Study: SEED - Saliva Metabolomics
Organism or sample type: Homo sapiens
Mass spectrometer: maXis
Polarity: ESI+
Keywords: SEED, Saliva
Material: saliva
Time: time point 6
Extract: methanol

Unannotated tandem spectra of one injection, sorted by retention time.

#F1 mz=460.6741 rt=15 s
Mass|RelativeIntensity [%]
112.896|11
114.893|6
212.852|100
214.850|20

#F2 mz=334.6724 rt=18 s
Mass|RelativeIntensity [%]
83.061|6
84.081|22
93.045|6
110.071|100
111.073|6
112.087|8
118.087|4
119.051|5
122.072|5
129.103|10
130.087|8
136.077|30
137.080|5
167.091|6
176.118|7
193.098|7
195.087|9
197.103|6
217.107|5
225.101|7
249.144|6
275.128|4
301.684|5

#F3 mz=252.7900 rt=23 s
Mass|RelativeIntensity [%]
70.066|6
83.059|7
91.054|10
93.045|9
95.059|5
98.061|6
110.072|100
112.087|4
119.050|7
121.040|5
122.071|5
136.075|31
152.081|10
167.092|5
167.118|7
195.112|15
197.103|13
235.121|4

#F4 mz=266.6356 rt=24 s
Mass|RelativeIntensity [%]
70.066|13
83.061|10
84.081|4
91.055|6
93.045|11
101.061|4
110.072|100
111.075|7
112.086|12
119.050|8
136.076|33
137.078|4
142.086|7
165.055|6
169.109|5
185.104|8
215.114|7
232.141|12
235.119|8
246.134|13

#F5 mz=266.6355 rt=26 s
Mass|RelativeIntensity [%]
70.066|11
83.060|13
84.081|5
91.054|6
93.045|10
110.072|100
111.075|6
112.087|12
119.049|9
136.076|32
137.080|4
165.055|5
169.109|5
182.081|6
185.103|6
215.114|6
232.140|10
235.118|8
246.132|6

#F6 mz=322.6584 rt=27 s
Mass|RelativeIntensity [%]
83.061|7
84.082|5
93.046|7
110.072|100
111.074|5
131.002|6
136.076|11
136.931|5
154.942|5
176.082|4
176.118|9
194.092|5
225.097|5
228.976|8
231.124|15
239.114|5
246.984|5

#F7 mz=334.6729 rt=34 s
Mass|RelativeIntensity [%]
84.082|11
93.046|6
110.071|100
111.073|8
112.086|7
122.072|6
129.102|7
130.087|4
136.077|16
149.061|5
152.082|8
167.093|6
176.120|7
193.096|5
195.089|7
207.088|6
225.098|7

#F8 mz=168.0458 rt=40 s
Mass|RelativeIntensity [%]
84.961|13
95.023|4
120.045|4
124.051|100
125.053|13
150.031|26

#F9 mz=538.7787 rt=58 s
Mass|RelativeIntensity [%]
70.065|28
126.056|11
127.087|91
129.103|24
147.077|11
155.082|100
156.086|7
195.115|7
198.127|6
209.095|6
226.120|36
227.108|9
244.129|51
245.131|7
252.134|13
283.141|13
295.102|6
323.173|10
340.162|13
357.188|10
372.227|7
413.718|9
437.189|7
454.203|6
461.740|35
462.242|11
506.240|8
510.271|10

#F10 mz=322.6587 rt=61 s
Mass|RelativeIntensity [%]
84.081|10
93.044|10
110.072|100
136.075|9
136.930|10
154.942|5
155.095|7
176.085|6
176.117|12
194.094|5
202.106|5
225.098|8
228.979|10
231.123|12

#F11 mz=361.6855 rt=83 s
Mass|RelativeIntensity [%]
70.064|7
103.055|11
110.072|100
112.086|7
120.082|37
122.070|6
129.103|11
131.002|6
137.083|7
155.088|6
163.077|5
167.095|8
176.082|7
176.118|11
179.094|5
180.077|5
181.072|20
182.079|5
185.107|5
193.099|6
194.096|6
225.099|13
231.124|15
239.115|12
244.124|10
254.161|5
275.128|6
349.199|6

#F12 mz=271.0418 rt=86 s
Mass|RelativeIntensity [%]
84.082|15
90.978|9
107.086|6
110.071|9
120.080|10
131.002|34
132.080|7
133.088|9
134.994|5
136.931|5
148.112|100
149.012|11
149.115|7
177.006|6
181.074|6
199.056|4
207.050|4
219.019|6
225.055|8
255.041|6
259.062|7
261.057|13

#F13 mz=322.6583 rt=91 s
Mass|RelativeIntensity [%]
110.072|100
112.090|4
115.036|4
115.088|4
129.104|4
131.003|4
136.076|15
136.932|11
152.078|4
154.943|11
157.108|5
172.952|6
176.116|5
194.092|4
197.102|4
214.958|4
228.979|16
231.126|17
246.990|7
285.138|5

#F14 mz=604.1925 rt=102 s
Mass|RelativeIntensity [%]
86.098|29
87.101|5
133.062|38
136.076|41
137.080|15
185.059|9
188.066|7
196.025|5
213.052|14
216.035|11
230.078|20
231.062|49
248.088|100
249.093|19
249.162|85
250.166|13
251.106|14
277.154|49
279.098|26
329.115|17
357.110|14
392.181|34
393.142|9
393.185|16
411.152|28
506.221|8
524.235|49
525.230|13

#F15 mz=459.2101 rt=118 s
Mass|RelativeIntensity [%]
70.066|40
126.057|5
127.087|100
128.091|7
130.050|8
147.077|29
155.082|66
157.098|5
169.061|4
186.089|5
198.122|4
213.123|13
226.120|10
227.106|7
244.130|34
245.134|5
252.136|7
266.115|6
269.162|5
283.140|6
310.176|7
331.161|6
353.143|5
382.172|6
405.189|10
406.187|6
410.167|5
430.699|5

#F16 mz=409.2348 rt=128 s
Mass|RelativeIntensity [%]
70.067|39
98.061|26
110.073|6
126.056|44
127.089|5
129.103|46
130.050|6
147.077|31
155.083|11
167.119|24
172.108|9
181.072|7
186.125|39
187.129|7
195.115|14
213.124|27
226.123|5
244.131|100
245.131|15
283.178|50
284.183|7
310.179|14
312.181|17
312.685|13
360.705|9
372.225|8
380.233|40
381.232|11

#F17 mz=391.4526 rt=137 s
Mass|RelativeIntensity [%]
84.082|25
110.073|100
111.075|6
120.082|18
129.105|12
136.078|8
152.083|5
155.093|5
157.106|5
166.062|9
176.120|11
194.093|5
197.106|5
202.112|5
212.118|8
221.142|5
225.100|13
231.127|22
239.116|10
244.133|12
257.139|5
258.104|5
267.122|5
268.117|8
275.127|5
277.143|9
285.139|7
378.184|5

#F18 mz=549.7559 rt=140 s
Mass|RelativeIntensity [%]
70.066|21
115.089|5
126.055|4
127.088|90
128.091|8
130.053|7
147.078|39
155.084|89
156.088|8
167.120|4
181.100|5
198.126|7
212.140|5
224.143|4
226.124|7
227.104|10
244.132|100
245.136|16
252.137|22
323.175|7
340.130|5
424.188|7
454.206|5
470.720|6
472.717|14
473.218|8
476.193|5
477.252|6

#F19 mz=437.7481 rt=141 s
Mass|RelativeIntensity [%]
70.067|32
98.062|15
126.057|20
127.088|100
128.091|8
129.104|49
130.052|5
147.079|20
155.084|77
156.086|7
167.120|9
172.111|4
186.126|35
195.115|13
227.106|6
244.133|73
245.135|9
252.138|12
283.180|55
284.183|9
312.182|5
372.228|4
380.234|51
381.236|12

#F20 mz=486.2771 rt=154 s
Mass|RelativeIntensity [%]
70.067|27
98.062|17
126.057|31
127.089|96
128.092|8
129.105|31
147.079|13
155.084|100
156.088|9
167.121|13
186.127|23
195.116|21
244.134|55
245.137|7
252.139|18
283.182|49
284.184|8
312.185|9
349.192|6
360.712|8
372.231|5
380.236|57
381.239|14
409.239|6
477.290|14
478.293|5

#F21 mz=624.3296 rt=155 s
Mass|RelativeIntensity [%]
70.067|7
127.089|14
129.105|13
155.084|18
157.100|17
185.095|7
186.127|5
226.123|6
244.134|11
283.181|7
380.235|7
477.998|4
540.014|11
558.024|4
622.038|100

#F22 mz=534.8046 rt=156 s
Mass|RelativeIntensity [%]
70.067|15
98.062|12
126.058|24
127.089|70
128.092|5
129.105|15
147.079|7
155.084|100
156.087|9
167.121|13
186.128|10
195.116|23
244.134|38
245.137|5
252.139|24
283.182|29
312.185|9
349.193|13
360.712|12
380.236|46
381.239|11
409.239|11
409.741|6
457.766|12
458.268|8
477.291|18
478.292|5
526.307|14

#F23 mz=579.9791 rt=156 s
Mass|RelativeIntensity [%]
70.067|28
84.083|8
98.062|15
110.074|8
126.057|22
127.089|100
128.092|10
129.105|36
155.085|92
156.087|7
167.121|12
186.127|13
195.116|14
198.128|6
226.121|24
234.148|8
244.134|12
252.138|16
283.146|12
283.182|21
323.176|8
380.233|28
381.238|6
398.170|5
406.199|5
420.232|6
428.744|5
477.274|6

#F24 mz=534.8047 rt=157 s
Mass|RelativeIntensity [%]
70.067|20
98.062|12
126.057|27
127.089|76
128.092|5
129.105|16
147.079|8
155.085|100
156.088|9
167.121|14
186.127|12
195.116|25
244.134|37
252.139|23
283.182|33
284.185|5
312.185|9
349.193|12
360.711|10
380.236|49
381.239|11
409.239|9
409.740|5
457.766|11
458.267|7
477.290|17
478.293|5
526.307|14

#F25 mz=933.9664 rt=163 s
Mass|RelativeIntensity [%]
70.066|4
127.087|27
138.056|3
147.078|6
155.082|38
156.086|3
157.099|2
185.093|3
204.089|2
244.131|43
245.134|6
252.136|10
331.163|12
747.393|5
768.888|3
769.393|3
812.404|7
812.905|5
813.408|3
838.412|3
856.929|13
857.431|12
857.932|6
858.434|3
925.456|5
925.959|3
926.460|2
933.966|100

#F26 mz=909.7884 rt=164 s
Mass|RelativeIntensity [%]
70.064|20
126.053|26
127.085|17
129.100|31
138.053|19
147.074|9
155.079|23
157.095|55
168.063|9
185.089|33
186.078|8
204.084|22
226.115|16
243.141|9
244.126|89
245.130|11
252.128|11
282.142|8
283.135|17
283.172|29
310.171|10
380.222|44
381.225|13
467.252|26
477.270|13
574.321|9
623.339|11
909.789|100

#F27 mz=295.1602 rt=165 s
Mass|RelativeIntensity [%]
91.054|17
119.048|24
136.074|100
137.077|8

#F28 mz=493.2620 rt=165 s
Mass|RelativeIntensity [%]
70.065|68
98.059|23
115.083|13
126.053|56
127.084|100
129.101|28
155.079|74
156.082|16
167.115|25
186.121|19
187.105|15
195.110|41
198.119|17
224.135|10
226.115|47
227.099|11
238.117|13
244.126|47
245.128|20
254.160|10
266.109|38
283.137|14
283.170|24
310.191|10
380.219|22
423.732|9
454.232|11
472.253|9

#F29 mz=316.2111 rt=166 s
Mass|RelativeIntensity [%]
84.042|7
84.079|16
86.094|17
93.043|13
103.051|10
107.050|5
110.067|100
111.072|19
112.079|5
120.076|28
121.079|10
129.097|10
130.058|5
134.063|6
136.072|20
139.084|6
149.052|5
152.075|11
155.083|7
176.112|10
198.076|6
212.110|7
221.091|7
225.086|6
231.115|21
268.100|6
285.127|6
314.123|6

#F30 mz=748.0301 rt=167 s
Mass|RelativeIntensity [%]
70.063|22
98.057|10
110.067|7
126.050|19
127.082|78
128.085|6
129.097|9
147.071|6
155.076|100
156.078|10
167.112|10
186.079|6
195.106|16
226.110|14
244.120|29
252.125|24
266.103|6
283.130|10
341.169|40
342.171|7
349.173|10
380.180|6
380.214|8
696.339|15
696.673|15
697.006|12
697.344|6
748.029|8
